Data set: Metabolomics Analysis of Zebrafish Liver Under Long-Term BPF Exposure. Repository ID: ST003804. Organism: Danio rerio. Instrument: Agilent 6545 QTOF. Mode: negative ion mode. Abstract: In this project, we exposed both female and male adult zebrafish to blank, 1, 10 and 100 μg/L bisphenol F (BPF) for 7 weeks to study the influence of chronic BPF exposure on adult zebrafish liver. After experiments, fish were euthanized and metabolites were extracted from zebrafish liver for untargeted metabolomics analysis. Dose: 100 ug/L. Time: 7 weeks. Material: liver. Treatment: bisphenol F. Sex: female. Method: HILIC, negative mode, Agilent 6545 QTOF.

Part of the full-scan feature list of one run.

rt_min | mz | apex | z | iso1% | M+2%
5.40 | 185.0 | 4.3e2 | - | - | -
5.42 | 167.0 | 4.6e3 | - | - | -
5.43 | 335.1 | 4.7e2 | - | - | -
5.45 | 174.0 | 1.6e3 | - | - | -
5.45 | 127.0 | 4.6e2 | - | - | -
5.45 | 157.1 | 4.0e2 | - | - | -
5.47 | 403.0 | 1.4e3 | - | - | -
5.50 | 377.0 | 7.1e2 | - | - | -
5.50 | 185.0 | 4.2e2 | - | - | -
5.52 | 203.1 | 2.0e5 | 1 | 5 | 1
5.52 | 415.1 | 4.6e3 | 1 | 16 | -
5.52 | 99.0 | 2.2e3 | - | - | -
5.52 | 171.0 | 1.5e3 | - | - | -
5.52 | 407.1 | 1.4e3 | - | - | -
5.52 | 414.1 | 1.1e3 | - | - | -
5.52 | 429.1 | 6.6e2 | - | - | -
5.52 | 307.0 | 5.7e2 | - | - | -
5.53 | 102.1 | 7.0e2 | - | - | -
5.55 | 395.1 | 1.7e3 | 1 | 19 | -
5.55 | 385.0 | 5.3e2 | - | - | -
5.55 | 121.0 | 4.8e2 | - | - | -
5.60 | 383.1 | 2.1e3 | 1 | 21 | -
5.60 | 391.1 | 1.8e3 | - | - | -
5.60 | 487.1 | 4.7e2 | - | - | -
5.62 | 390.1 | 5.8e2 | - | - | -
5.63 | 455.1 | 4.3e2 | - | - | -
5.65 | 113.0 | 1.9e3 | - | - | -
5.65 | 206.0 | 5.5e2 | - | - | -
5.65 | 85.0 | 4.4e2 | - | - | -
5.67 | 179.1 | 1.2e4 | 1 | 6 | -
5.67 | 245.0 | 8.7e3 | 1 | 7 | -
5.67 | 215.0 | 3.1e3 | - | - | -
5.67 | 367.1 | 2.5e3 | 1 | 16 | -
5.67 | 143.1 | 9.7e2 | - | - | -
5.67 | 366.1 | 7.3e2 | - | - | -
5.67 | 283.0 | 7.2e2 | - | - | -
5.67 | 463.1 | 4.8e2 | - | - | -
5.68 | 104.0 | 2.9e3 | - | - | -
5.68 | 242.1 | 4.1e2 | - | - | -
5.70 | 113.0 | 2.3e3 | - | - | -
5.70 | 217.0 | 1.1e3 | - | - | -
5.70 | 361.0 | 1.0e3 | - | - | -
5.70 | 83.0 | 7.3e2 | - | - | -
5.70 | 209.0 | 6.4e2 | - | - | -
5.70 | 173.1 | 4.7e2 | - | - | -
5.72 | 175.0 | 2.8e3 | - | - | -
5.73 | 784.2 | 1.1e3 | 1 | 32 | -
5.75 | 85.0 | 4.0e2 | - | - | -
5.77 | 195.1 | 4.1e3 | 1 | 8 | -
5.77 | 190.0 | 5.6e2 | - | - | -
5.77 | 236.1 | 4.1e2 | - | - | -
5.78 | 116.9 | 1.3e3 | - | - | -
5.78 | 220.0 | 7.9e2 | - | - | -
5.80 | 227.0 | 6.1e2 | - | - | -
5.80 | 97.0 | 4.0e2 | - | - | -
5.82 | 174.0 | 1.6e3 | - | - | -
5.82 | 349.2 | 4.7e2 | - | - | -
5.83 | 293.2 | 4.3e2 | - | - | -
5.85 | 165.0 | 7.6e3 | - | - | -
5.85 | 204.1 | 4.7e2 | - | - | -
5.87 | 161.0 | 2.1e3 | - | - | -
5.87 | 191.1 | 1.1e3 | - | - | -
5.87 | 160.1 | 8.7e2 | - | - | -
5.88 | 359.1 | 3.4e3 | 1 | 14 | -
5.88 | 143.0 | 1.2e3 | - | - | -
5.88 | 128.0 | 8.2e2 | - | - | -
5.88 | 131.0 | 5.9e2 | - | - | -
5.88 | 149.0 | 5.3e2 | - | - | -
5.88 | 225.1 | 3.9e2 | - | - | -
5.90 | 89.0 | 8.4e3 | - | - | -
5.90 | 71.0 | 2.2e3 | - | - | -
5.90 | 547.2 | 5.8e2 | - | - | -
5.90 | 366.1 | 4.1e2 | - | - | -
5.92 | 298.1 | 8.4e3 | 1 | 10 | -
5.92 | 174.0 | 2.4e3 | - | - | -
5.92 | 101.0 | 2.0e3 | - | - | -
5.93 | 118.1 | 1.1e4 | 1 | 5 | -
5.93 | 146.0 | 1.4e3 | - | - | -
5.95 | 87.0 | 1.9e3 | - | - | -
5.95 | 115.0 | 1.6e3 | - | - | -
5.95 | 363.1 | 9.5e2 | - | - | -
5.95 | 383.1 | 4.7e2 | - | - | -
5.95 | 355.1 | 4.4e2 | - | - | -
5.97 | 175.0 | 1.1e5 | 1 | 4 | 1
5.97 | 304.1 | 3.4e3 | - | - | -
5.97 | 351.1 | 3.3e3 | - | - | -
6.00 | 300.0 | 3.6e3 | 1 | 10 | -
6.03 | 126.0 | 7.4e3 | - | - | -
6.05 | 88.0 | 1.6e4 | 1 | 4 | -
6.05 | 130.1 | 8.8e3 | 1 | 4 | -
6.06 | 168.0 | 6.2e2 | - | - | -
6.08 | 124.0 | 3.4e5 | 1 | 2 | 3
6.08 | 249.0 | 2.5e4 | 1 | 5 | 7
6.08 | 80.0 | 8.2e3 | 1 | 5 | 6
6.08 | 624.1 | 6.3e2 | - | - | -
6.10 | 499.1 | 1.6e3 | - | - | -
6.11 | 874.1 | 4.4e2 | - | - | -
6.18 | 318.1 | 2.6e3 | - | - | -
6.18 | 171.0 | 1.7e3 | - | - | -
6.18 | 195.0 | 1.6e3 | - | - | -
6.18 | 381.1 | 5.0e2 | - | - | -
6.20 | 115.1 | 5.1e2 | - | - | -
6.26 | 279.1 | 1.6e3 | - | - | -
6.28 | 271.0 | 5.2e2 | - | - | -
6.30 | 298.0 | 1.5e3 | - | - | -
6.30 | 155.0 | 5.3e2 | - | - | -
6.31 | 808.1 | 2.1e3 | 1 | 26 | -
6.31 | 403.6 | 1.3e3 | - | - | -
6.33 | 195.1 | 3.6e3 | - | - | -
6.33 | 173.0 | 1.4e3 | - | - | -
6.33 | 116.9 | 6.5e2 | - | - | -
6.33 | 404.1 | 5.0e2 | - | - | -
6.35 | 83.0 | 5.5e2 | - | - | -
6.35 | 309.1 | 4.6e2 | - | - | -
6.36 | 154.1 | 9.9e3 | 1 | 6 | -
6.36 | 319.0 | 8.2e2 | - | - | -
6.40 | 300.1 | 1.1e3 | - | - | -
6.41 | 365.1 | 5.6e2 | - | - | -
6.43 | 145.1 | 6.1e4 | 1 | 4 | 1
6.43 | 291.1 | 3.5e3 | 1 | 11 | -
6.43 | 313.1 | 1.7e3 | - | - | -
6.45 | 127.1 | 1.6e3 | - | - | -
6.45 | 128.0 | 5.1e2 | - | - | -
6.46 | 205.0 | 9.9e2 | - | - | -
6.50 | 131.0 | 6.6e3 | 1 | 7 | -
6.50 | 277.1 | 5.7e2 | - | - | -
6.50 | 114.0 | 4.8e2 | - | - | -
6.51 | 124.0 | 6.4e2 | - | - | -
6.51 | 113.0 | 6.3e2 | - | - | -
6.51 | 87.0 | 4.7e2 | - | - | -
6.53 | 129.0 | 1.0e3 | - | - | -
6.55 | 487.2 | 1.9e3 | - | - | -
6.55 | 146.0 | 1.3e3 | - | - | -
6.55 | 473.2 | 1.2e3 | - | - | -
6.55 | 283.3 | 5.2e2 | - | - | -
6.56 | 191.0 | 2.2e3 | - | - | -
6.56 | 209.0 | 8.4e2 | - | - | -
6.56 | 87.0 | 4.7e2 | - | - | -
6.58 | 664.1 | 1.6e3 | 1 | 24 | -
6.58 | 194.9 | 8.8e2 | - | - | -
6.58 | 533.1 | 5.4e2 | - | - | -
6.60 | 175.0 | 6.2e2 | - | - | -
6.61 | 688.2 | 2.2e3 | 1 | 26 | -
6.61 | 453.1 | 9.7e2 | - | - | -
6.61 | 424.0 | 4.4e2 | - | - | -
6.63 | 346.1 | 3.0e4 | 1 | 8 | -
6.63 | 693.1 | 1.0e3 | - | - | -
6.63 | 458.0 | 7.0e2 | - | - | -
6.63 | 104.0 | 4.1e2 | - | - | -
6.64 | 111.0 | 2.8e3 | - | - | -
6.66 | 79.0 | 1.5e3 | - | - | -
6.66 | 418.1 | 7.1e2 | - | - | -
6.66 | 173.0 | 5.9e2 | - | - | -
6.68 | 653.1 | 1.8e3 | 1 | 29 | -
6.69 | 306.1 | 5.3e4 | 1 | 8 | 3
6.71 | 613.2 | 1.1e3 | - | - | -
6.76 | 146.0 | 2.6e4 | 1 | 4 | -
6.76 | 293.1 | 4.4e2 | - | - | -
6.78 | 102.1 | 1.6e3 | - | - | -
6.78 | 128.0 | 6.9e2 | - | - | -
6.79 | 662.1 | 4.8e3 | 1 | 24 | -
6.79 | 540.1 | 1.3e3 | 1 | 20 | -
6.79 | 101.0 | 4.7e2 | - | - | -
6.81 | 488.2 | 5.4e3 | 1 | 19 | -
6.83 | 161.0 | 3.6e3 | - | - | -
6.83 | 766.1 | 4.5e2 | - | - | -
6.84 | 341.1 | 1.6e3 | - | - | -
6.84 | 214.1 | 1.6e3 | - | - | -
6.84 | 179.1 | 1.2e3 | - | - | -
6.84 | 221.1 | 6.0e2 | - | - | -
6.86 | 174.1 | 3.1e3 | - | - | -
6.86 | 131.1 | 1.6e3 | - | - | -
6.86 | 516.2 | 7.9e2 | - | - | -
6.86 | 556.2 | 4.8e2 | - | - | -
6.89 | 474.1 | 2.9e3 | - | - | -
6.89 | 194.9 | 5.1e2 | - | - | -
6.89 | 133.0 | 4.5e2 | - | - | -
6.91 | 174.0 | 4.1e3 | - | - | -
6.96 | 132.0 | 3.0e4 | - | - | -
6.96 | 88.0 | 1.6e3 | - | - | -
6.98 | 124.0 | 6.6e2 | - | - | -
6.99 | 427.1 | 5.5e2 | - | - | -
7.01 | 244.1 | 2.3e4 | 1 | 6 | -
7.01 | 97.0 | 2.0e4 | - | - | -
7.01 | 182.1 | 5.7e3 | - | - | -
7.01 | 79.0 | 3.3e3 | - | - | -
7.01 | 96.0 | 2.1e3 | - | - | -
7.01 | 228.1 | 2.0e3 | - | - | -
7.01 | 167.0 | 1.4e3 | - | - | -
7.01 | 168.0 | 8.7e2 | - | - | -
7.01 | 548.2 | 7.9e2 | - | - | -
7.01 | 168.0 | 7.9e2 | - | - | -
7.01 | 280.0 | 7.6e2 | - | - | -
7.01 | 103.0 | 6.8e2 | - | - | -
7.01 | 152.0 | 5.0e2 | - | - | -
7.03 | 123.0 | 2.0e3 | - | - | -
7.03 | 731.3 | 4.8e2 | - | - | -
7.06 | 117.0 | 4.8e3 | - | - | -
7.06 | 154.1 | 1.6e3 | - | - | -
7.11 | 179.1 | 5.2e2 | - | - | -
7.11 | 209.0 | 4.7e2 | - | - | -
7.13 | 171.0 | 4.9e3 | - | - | -
7.16 | 134.0 | 4.7e2 | - | - | -
7.18 | 323.0 | 8.1e3 | 1 | 10 | -
7.18 | 229.0 | 8.7e2 | - | - | -
7.18 | 495.0 | 8.3e2 | - | - | -
7.18 | 401.0 | 6.3e2 | - | - | -
7.19 | 147.0 | 3.6e3 | - | - | -
7.19 | 647.1 | 5.1e2 | - | - | -
7.19 | 194.9 | 5.1e2 | - | - | -
7.21 | 558.1 | 2.5e3 | 1 | 17 | -
7.21 | 83.0 | 4.2e2 | - | - | -
7.23 | 145.0 | 3.4e3 | - | - | -
7.23 | 101.0 | 9.0e2 | - | - | -
7.24 | 171.0 | 6.9e2 | - | - | -
7.24 | 169.0 | 4.7e2 | - | - | -
7.24 | 189.1 | 4.0e2 | - | - | -
7.27 | 487.1 | 1.2e3 | - | - | -
7.29 | 91.0 | 1.7e3 | - | - | -
7.32 | 172.0 | 7.5e2 | - | - | -
7.34 | 606.1 | 1.6e4 | 1 | 14 | 4
7.34 | 190.0 | 9.7e2 | - | - | -
7.37 | 347.0 | 3.1e4 | 1 | 9 | 1
7.37 | 695.1 | 8.9e2 | - | - | -
7.37 | 427.0 | 4.2e2 | - | - | -
7.41 | 851.2 | 7.4e2 | - | - | -
7.41 | 383.1 | 4.6e2 | - | - | -
7.41 | 549.2 | 3.9e2 | - | - | -
7.42 | 426.0 | 3.3e3 | - | - | -
7.44 | 503.2 | 5.4e3 | 1 | 20 | -
7.44 | 341.1 | 3.1e3 | 1 | 12 | -
7.44 | 161.0 | 1.9e3 | - | - | -
7.44 | 425.1 | 5.2e2 | - | - | -
7.44 | 443.1 | 5.1e2 | - | - | -
7.51 | 601.1 | 5.3e2 | - | - | -
7.52 | 140.0 | 1.0e3 | - | - | -
7.54 | 79.0 | 1.4e3 | - | - | -
7.56 | 91.0 | 1.7e3 | - | - | -
7.59 | 97.0 | 4.2e3 | - | - | -
7.59 | 89.0 | 7.3e2 | - | - | -
7.59 | 71.0 | 6.5e2 | - | - | -
7.61 | 133.0 | 8.7e4 | 1 | 3 | 3
7.61 | 115.0 | 4.3e3 | - | - | -
7.61 | 207.0 | 2.3e3 | - | - | -
7.61 | 322.0 | 1.0e3 | - | - | -
7.64 | 153.0 | 1.1e3 | - | - | -
7.64 | 357.0 | 4.6e2 | - | - | -
7.66 | 259.0 | 2.1e3 | - | - | -
7.71 | 91.0 | 1.8e3 | - | - | -
7.71 | 237.0 | 4.0e2 | - | - | -
7.76 | 91.0 | 1.5e3 | - | - | -
7.76 | 445.1 | 3.9e2 | - | - | -
7.81 | 289.0 | 1.4e3 | - | - | -
7.82 | 221.1 | 1.4e3 | - | - | -
7.84 | 565.1 | 1.4e4 | 1 | 13 | 3
7.87 | 84.0 | 4.8e3 | - | - | -
7.89 | 665.2 | 4.9e3 | 1 | 21 | 7
7.94 | 362.1 | 2.6e3 | 1 | 11 | -
7.95 | 169.0 | 1.0e4 | 1 | 4 | 4
7.99 | 91.0 | 1.6e3 | - | - | -
8.00 | 173.0 | 4.8e2 | - | - | -
8.00 | 163.0 | 4.2e2 | - | - | -
8.04 | 185.0 | 1.1e3 | - | - | -
8.04 | 149.0 | 6.5e2 | - | - | -
8.04 | 554.1 | 4.3e2 | - | - | -
8.05 | 337.0 | 5.2e2 | - | - | -
8.07 | 259.0 | 5.1e3 | 1 | 8 | -
8.07 | 91.0 | 1.7e3 | - | - | -
8.07 | 519.1 | 5.4e2 | - | - | -
8.09 | 358.9 | 4.8e2 | - | - | -
8.10 | 357.0 | 2.9e3 | - | - | -
8.14 | 139.0 | 2.6e3 | - | - | -
8.14 | 270.9 | 1.4e3 | - | - | -
8.14 | 506.0 | 8.2e2 | - | - | -
8.19 | 351.1 | 4.8e2 | - | - | -
8.20 | 196.9 | 1.5e3 | - | - | -
8.20 | 173.0 | 5.2e2 | - | - | -
8.22 | 283.0 | 4.7e2 | - | - | -
8.25 | 97.0 | 3.8e4 | 1 | 1 | 3
8.25 | 194.9 | 2.3e4 | - | - | -
8.25 | 174.9 | 1.9e3 | - | - | -
8.25 | 196.9 | 1.9e3 | - | - | -
8.25 | 80.0 | 8.0e2 | - | - | -
8.30 | 264.9 | 2.0e3 | - | - | -
8.30 | 91.0 | 1.5e3 | - | - | -
8.30 | 371.5 | 1.2e3 | - | - | -
8.30 | 744.1 | 8.1e2 | - | - | -
8.32 | 79.0 | 9.5e2 | - | - | -
8.34 | 167.0 | 1.9e3 | - | - | -
8.34 | 252.9 | 8.1e2 | - | - | -
8.34 | 588.1 | 3.9e2 | - | - | -
8.35 | 245.0 | 4.0e2 | - | - | -
8.37 | 89.0 | 3.0e3 | - | - | -
8.37 | 185.0 | 4.8e2 | - | - | -
8.42 | 91.0 | 1.7e3 | - | - | -
8.42 | 194.9 | 1.3e3 | - | - | -
8.42 | 116.9 | 1.2e3 | - | - | -
8.47 | 173.0 | 1.8e3 | - | - | -
8.47 | 189.0 | 1.6e3 | - | - | -
8.49 | 155.0 | 4.3e2 | - | - | -
8.50 | 83.0 | 5.6e2 | - | - | -
8.57 | 91.0 | 1.8e3 | - | - | -
8.57 | 305.1 | 7.1e2 | - | - | -
8.57 | 97.0 | 5.0e2 | - | - | -
8.58 | 611.1 | 1.8e3 | 1 | 28 | -
8.68 | 77.0 | 4.3e2 | - | - | -
8.82 | 167.0 | 3.9e2 | - | - | -
8.87 | 145.0 | 1.1e3 | - | - | -
8.90 | 101.0 | 5.5e3 | - | - | -
8.92 | 91.0 | 1.5e3 | - | - | -
8.95 | 182.9 | 1.6e3 | - | - | -
9.00 | 198.9 | 3.9e3 | - | - | -
9.00 | 579.0 | 1.0e3 | - | - | -
9.00 | 75.0 | 6.5e2 | - | - | -
9.02 | 117.0 | 3.3e4 | - | - | -
9.02 | 161.0 | 1.0e4 | - | - | -
9.02 | 73.0 | 1.0e4 | - | - | -
9.02 | 154.9 | 2.8e3 | - | - | -
9.02 | 119.0 | 1.8e3 | - | - | -
9.02 | 236.9 | 1.8e3 | - | - | -
9.02 | 162.9 | 7.3e2 | - | - | -
9.02 | 200.9 | 6.8e2 | - | - | -
9.02 | 298.9 | 6.7e2 | - | - | -
9.02 | 336.8 | 6.1e2 | - | - | -
9.02 | 238.9 | 4.5e2 | - | - | -
9.07 | 220.9 | 1.6e3 | - | - | -
9.08 | 138.9 | 3.5e3 | - | - | -
9.08 | 182.9 | 3.3e3 | - | - | -
9.10 | 204.9 | 1.3e3 | - | - | -
9.13 | 101.0 | 1.3e4 | - | - | -
9.13 | 123.0 | 2.6e3 | - | - | -
9.13 | 145.0 | 2.2e3 | - | - | -
9.13 | 188.9 | 6.2e2 | - | - | -
9.15 | 167.0 | 1.5e3 | - | - | -
9.18 | 91.0 | 1.6e3 | - | - | -
9.28 | 145.1 | 7.3e2 | - | - | -
9.36 | 91.0 | 1.4e3 | - | - | -
9.38 | 173.1 | 1.1e3 | - | - | -
9.46 | 320.1 | 9.0e2 | - | - | -
9.48 | 302.1 | 4.0e2 | - | - | -
9.50 | 194.9 | 6.2e2 | - | - | -
9.91 | 77.0 | 4.7e2 | - | - | -
9.99 | 250.0 | 4.0e2 | - | - | -
10.03 | 173.0 | 1.7e3 | - | - | -
10.43 | 104.0 | 1.2e3 | - | - | -
10.44 | 96.0 | 4.4e2 | - | - | -
11.34 | 116.9 | 4.1e2 | - | - | -
11.90 | 77.0 | 3.9e2 | - | - | -
11.95 | 115.1 | 4.0e2 | - | - | -
11.97 | 133.0 | 4.9e2 | - | - | -
12.46 | 191.0 | 1.1e3 | - | - | -
13.82 | 156.9 | 8.5e2 | - | - | -
13.86 | 97.0 | 9.0e2 | - | - | -
13.96 | 175.0 | 5.3e3 | - | - | -
15.96 | 293.2 | 4.3e2 | - | - | -
16.01 | 337.9 | 3.6e3 | - | - | -
16.01 | 173.0 | 1.9e3 | - | - | -
16.01 | 105.9 | 6.5e2 | - | - | -
16.03 | 249.0 | 5.3e4 | - | - | -
16.03 | 560.9 | 1.9e3 | - | - | -
16.08 | 119.0 | 4.0e4 | - | - | -
16.08 | 966.0 | 6.6e3 | - | - | -
16.56 | 119.0 | 1.5e4 | - | - | -
17.13 | 119.0 | 1.4e4 | - | - | -
17.20 | 119.0 | 1.4e4 | - | - | -
17.33 | 119.0 | 1.3e4 | - | - | -
17.48 | 119.0 | 1.3e4 | - | - | -
17.63 | 119.0 | 1.3e4 | - | - | -
17.88 | 119.0 | 1.3e4 | - | - | -
17.95 | 119.0 | 1.3e4 | - | - | -
18.35 | 119.0 | 1.3e4 | - | - | -
18.57 | 281.0 | 4.1e2 | - | - | -
18.88 | 119.0 | 1.3e4 | - | - | -
19.12 | 119.0 | 1.2e4 | - | - | -
19.53 | 119.0 | 1.3e4 | - | - | -
19.58 | 119.0 | 1.3e4 | - | - | -
19.78 | 119.0 | 1.3e4 | - | - | -
20.18 | 119.0 | 1.3e4 | - | - | -
20.43 | 95.0 | 4.0e2 | - | - | -
20.50 | 119.0 | 1.3e4 | - | - | -
20.68 | 119.0 | 1.3e4 | - | - | -
20.90 | 196.0 | 3.9e2 | - | - | -
21.17 | 119.0 | 1.3e4 | - | - | -
21.40 | 119.0 | 1.2e4 | - | - | -
21.55 | 119.0 | 1.3e4 | - | - | -
21.69 | 85.0 | 4.0e2 | - | - | -
21.92 | 119.0 | 1.2e4 | - | - | -
22.04 | 491.0 | 3.9e2 | - | - | -
22.07 | 119.0 | 1.3e4 | - | - | -
22.19 | 119.0 | 1.2e4 | - | - | -
22.35 | 119.0 | 1.2e4 | - | - | -
22.55 | 119.0 | 1.3e4 | - | - | -
22.84 | 119.0 | 1.2e4 | - | - | -
23.04 | 119.0 | 1.3e4 | - | - | -
23.04 | 103.0 | 5.0e2 | - | - | -
23.10 | 119.0 | 1.2e4 | - | - | -
23.32 | 119.0 | 1.2e4 | - | - | -
23.62 | 119.0 | 1.3e4 | - | - | -
23.94 | 119.0 | 1.2e4 | - | - | -
